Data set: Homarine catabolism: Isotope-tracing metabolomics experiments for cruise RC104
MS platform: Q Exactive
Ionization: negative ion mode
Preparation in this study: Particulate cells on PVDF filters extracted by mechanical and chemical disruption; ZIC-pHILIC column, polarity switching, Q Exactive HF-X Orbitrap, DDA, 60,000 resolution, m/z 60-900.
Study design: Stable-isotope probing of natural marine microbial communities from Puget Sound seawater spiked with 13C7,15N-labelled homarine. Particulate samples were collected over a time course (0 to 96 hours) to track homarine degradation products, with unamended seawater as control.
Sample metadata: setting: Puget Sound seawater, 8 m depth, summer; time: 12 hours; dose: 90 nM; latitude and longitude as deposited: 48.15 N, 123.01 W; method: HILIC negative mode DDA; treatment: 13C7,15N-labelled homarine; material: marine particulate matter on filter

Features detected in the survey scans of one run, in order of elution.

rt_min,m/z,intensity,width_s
22.82,196.0720,1.7e4,14
22.82,242.1043,1.4e4,14
22.82,188.0933,1.4e4,16
22.85,166.0249,2.5e4,15
22.85,155.0353,2.2e4,14
22.85,158.9554,2.0e4,45
22.85,106.0477,2.0e4,14
22.85,199.0730,1.8e4,24
22.85,117.0908,1.6e4,18
22.85,215.0569,1.6e4,16
22.87,61.9981,3.0e4,8
22.87,324.8543,2.2e4,19
22.87,160.9484,1.5e4,53
22.87,107.0602,1.5e4,15
22.89,212.0189,2.4e4,18
22.89,143.0703,1.8e4,13
22.89,240.0889,1.6e4,24
22.89,238.9483,1.5e4,12
22.91,234.9326,3.0e4,19
22.91,226.0728,2.3e4,15
22.91,149.0709,1.4e4,13
22.93,190.9423,4.5e4,120
22.93,61.0162,2.7e4,9
22.93,253.9022,2.4e4,19
22.95,229.0840,2.1e4,26
22.97,176.0457,4.3e4,36
22.97,119.0432,1.5e4,41
22.97,228.9396,1.4e4,14
22.97,163.0252,1.4e4,6
22.99,98.9656,7.4e4,118
22.99,61.0258,3.1e4,18
22.99,141.9654,1.9e4,13
22.99,157.0103,1.8e4,11
22.99,123.6820,1.4e4,10
22.99,224.9066,1.4e4,10
23.01,190.9179,8.8e4,110
23.01,208.9406,3.7e4,24
23.01,274.8810,3.5e4,26
23.01,154.9713,3.0e4,27
23.01,224.9181,2.7e4,9
